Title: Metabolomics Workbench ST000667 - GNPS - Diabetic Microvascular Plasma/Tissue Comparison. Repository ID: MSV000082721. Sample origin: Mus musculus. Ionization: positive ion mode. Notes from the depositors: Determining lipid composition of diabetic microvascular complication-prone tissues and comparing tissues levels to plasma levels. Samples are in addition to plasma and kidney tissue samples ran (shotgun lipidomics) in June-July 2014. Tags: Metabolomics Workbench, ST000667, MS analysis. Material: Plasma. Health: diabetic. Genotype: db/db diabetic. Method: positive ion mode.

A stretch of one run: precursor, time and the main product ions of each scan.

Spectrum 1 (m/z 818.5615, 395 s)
> 30 %: 184.074 760.581. ≤ 10 %: 635.498 759.491 815.984.

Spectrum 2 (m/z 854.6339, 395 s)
> 30 %: 796.581. 10–30 %: 184.073 854.633.

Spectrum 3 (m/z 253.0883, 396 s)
> 30 %: 59.062 116.968 195.035. 10–30 %: 253.090. ≤ 10 %: 88.938 114.952 134.978 152.987.

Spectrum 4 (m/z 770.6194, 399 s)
> 30 %: 184.073 760.581 761.586 762.589 763.590. ≤ 10 %: 185.077 186.077.

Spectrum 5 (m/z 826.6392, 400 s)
> 30 %: 766.590 768.589. 10–30 %: 184.073. ≤ 10 %: 577.519 685.565 707.512 794.604.

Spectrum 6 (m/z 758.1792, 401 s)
> 30 %: 184.074. ≤ 10 %: 86.097.

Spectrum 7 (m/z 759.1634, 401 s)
> 30 %: 184.073. ≤ 10 %: 124.999 185.074 740.621.

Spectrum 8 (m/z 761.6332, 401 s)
> 30 %: 184.074 185.076. 10–30 %: 759.147. ≤ 10 %: 86.098 125.000 184.962 496.338 497.343.

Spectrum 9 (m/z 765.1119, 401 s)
> 30 %: 184.074 185.076 579.534 761.585. 10–30 %: 186.079 580.536. ≤ 10 %: 187.078 253.250 578.523 761.553 762.590 763.601.

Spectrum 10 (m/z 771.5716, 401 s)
> 30 %: 184.073 760.580. 10–30 %: 599.497 723.492. ≤ 10 %: 185.076 577.516 761.597 762.582 763.595.

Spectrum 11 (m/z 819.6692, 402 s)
> 30 %: 761.587. 10–30 %: 184.073. ≤ 10 %: 185.076 760.582 782.564 786.599 787.607.

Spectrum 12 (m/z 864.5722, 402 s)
> 30 %: 782.569 864.566. 10–30 %: 723.490 782.603 806.580. ≤ 10 %: 184.069 506.345 577.517 599.488 599.521 673.513 679.577 723.514 782.502 856.577.

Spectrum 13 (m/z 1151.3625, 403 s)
> 30 %: 760.582 782.555 1151.368. 10–30 %: 782.588 834.590 835.614. ≤ 10 %: 184.070 577.508 723.505 761.573 783.568 783.621 857.579 1091.551.

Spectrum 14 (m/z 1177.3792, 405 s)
> 30 %: 760.575 834.598. 10–30 %: 184.073. ≤ 10 %: 125.003 506.364 524.384 651.524 761.600 782.554 786.597 786.617 797.507 808.585 810.582 833.574 835.597 856.578 856.604 857.587 1177.369.

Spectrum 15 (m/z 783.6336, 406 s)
> 30 %: 783.625. 10–30 %: 184.073. ≤ 10 %: 125.002 146.983 185.076 578.523 594.552 600.502 723.487 724.498 760.586 761.585 762.592 765.612.

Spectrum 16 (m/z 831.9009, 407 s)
> 30 %: 184.073 810.596 811.600. ≤ 10 %: 185.076.

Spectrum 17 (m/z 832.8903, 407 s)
> 30 %: 649.513 773.507. 10–30 %: 184.073 811.599 812.599. ≤ 10 %: 146.982 627.531 808.578 810.598 813.604.

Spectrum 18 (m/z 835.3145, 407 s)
> 30 %: 184.074. ≤ 10 %: 125.000 185.076 832.909.

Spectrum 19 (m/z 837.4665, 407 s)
> 30 %: 184.074. 10–30 %: 185.077 186.078. ≤ 10 %: 834.595.

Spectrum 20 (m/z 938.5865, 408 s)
> 30 %: 856.580 938.594. 10–30 %: 635.535 673.527 797.516 834.609 854.570. ≤ 10 %: 184.070 604.288 616.308 808.592 834.580 834.643 884.571 920.581.

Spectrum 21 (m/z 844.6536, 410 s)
> 30 %: 786.597. 10–30 %: 184.073 844.650.

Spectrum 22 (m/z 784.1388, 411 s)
> 30 %: 184.073. ≤ 10 %: 185.076.

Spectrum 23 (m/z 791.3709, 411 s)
> 30 %: 184.073 185.077. 10–30 %: 186.077 187.080 605.563 606.551 787.605 788.598. ≤ 10 %: 60.082 86.100 125.000 605.511 788.633 789.631.

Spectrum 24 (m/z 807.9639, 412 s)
> 30 %: 184.073 786.598 787.601. ≤ 10 %: 185.076 788.605.

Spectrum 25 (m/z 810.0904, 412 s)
> 30 %: 184.073. 10–30 %: 626.519 750.511. ≤ 10 %: 124.999 604.533 625.514 749.506 786.597 787.604 808.008 808.576 810.091.

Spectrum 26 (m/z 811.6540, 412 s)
> 30 %: 184.073 185.076. 10–30 %: 808.995. ≤ 10 %: 86.098 125.000 524.369 525.373.

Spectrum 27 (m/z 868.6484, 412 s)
> 30 %: 810.599. 10–30 %: 184.073 868.649.

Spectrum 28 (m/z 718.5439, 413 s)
> 30 %: 577.515. 10–30 %: 184.071.

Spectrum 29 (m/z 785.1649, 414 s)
> 30 %: 184.073. 10–30 %: 185.075. ≤ 10 %: 86.094 599.486 603.537 760.567.

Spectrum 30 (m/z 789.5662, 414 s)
> 30 %: 184.073 185.076. 10–30 %: 186.077. ≤ 10 %: 774.596 786.601 787.076.

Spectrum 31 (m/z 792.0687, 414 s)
> 30 %: 651.532. ≤ 10 %: 184.072 186.076 606.561 774.605 787.588 789.609.

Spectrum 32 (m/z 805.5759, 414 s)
> 30 %: 805.570. 10–30 %: 502.327 506.359. ≤ 10 %: 184.072 307.257 319.199 443.260 504.303 506.294 521.302 523.329 603.534 651.509 663.439 664.253 664.285 665.450 761.440 765.478 786.574 786.611 787.600 787.624 788.603 802.974.

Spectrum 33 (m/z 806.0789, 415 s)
> 30 %: 806.071. 10–30 %: 502.327 506.360. ≤ 10 %: 163.015 184.073 319.203 362.180 443.255 502.271 503.326 506.399 507.356 523.310 603.527 604.532 663.434 663.935 664.255 665.278 665.953 668.309 765.453 765.484 766.496 786.599 787.606 803.489.

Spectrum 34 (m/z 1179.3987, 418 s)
> 30 %: 786.594. 10–30 %: 787.607 791.552 796.563 797.575 808.588 809.571. ≤ 10 %: 184.072 628.536 750.535 769.549 774.589 775.609 776.622 782.555 787.571 788.613 790.530 791.513 797.622 799.558 800.599 808.620 809.593 812.591 815.623 835.606 836.547 837.616 839.625 858.607 1117.503 1119.544 1162.748.

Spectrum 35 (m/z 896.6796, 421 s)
> 30 %: 838.626. 10–30 %: 184.074. ≤ 10 %: 528.334 837.617.

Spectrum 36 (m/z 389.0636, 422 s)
> 30 %: 116.968 195.036. 10–30 %: 371.052. ≤ 10 %: 134.979 329.012 389.060.

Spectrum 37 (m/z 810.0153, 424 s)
> 30 %: 784.577 785.584. 10–30 %: 184.075 579.522 651.523 725.502 726.515. ≤ 10 %: 59.064 146.982 185.073 401.097 601.507 602.521 604.544 616.175 616.193 626.524 630.552 652.541 725.528 750.477 750.500 750.521 750.542 762.596 763.589 764.608 775.516 775.545 776.533 776.570 786.602 787.570 787.622 788.610 789.615.

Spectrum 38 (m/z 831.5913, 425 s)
> 30 %: 831.590. 10–30 %: 773.610. ≤ 10 %: 184.075 237.086 253.080 493.345 506.362 506.382 528.344 637.567 689.443 773.648 791.490 812.634 812.652.

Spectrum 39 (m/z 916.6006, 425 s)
> 30 %: 834.593 916.596. 10–30 %: 775.517. ≤ 10 %: 651.531.

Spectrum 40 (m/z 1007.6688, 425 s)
> 30 %: 813.615. 10–30 %: 812.613. ≤ 10 %: 184.073.
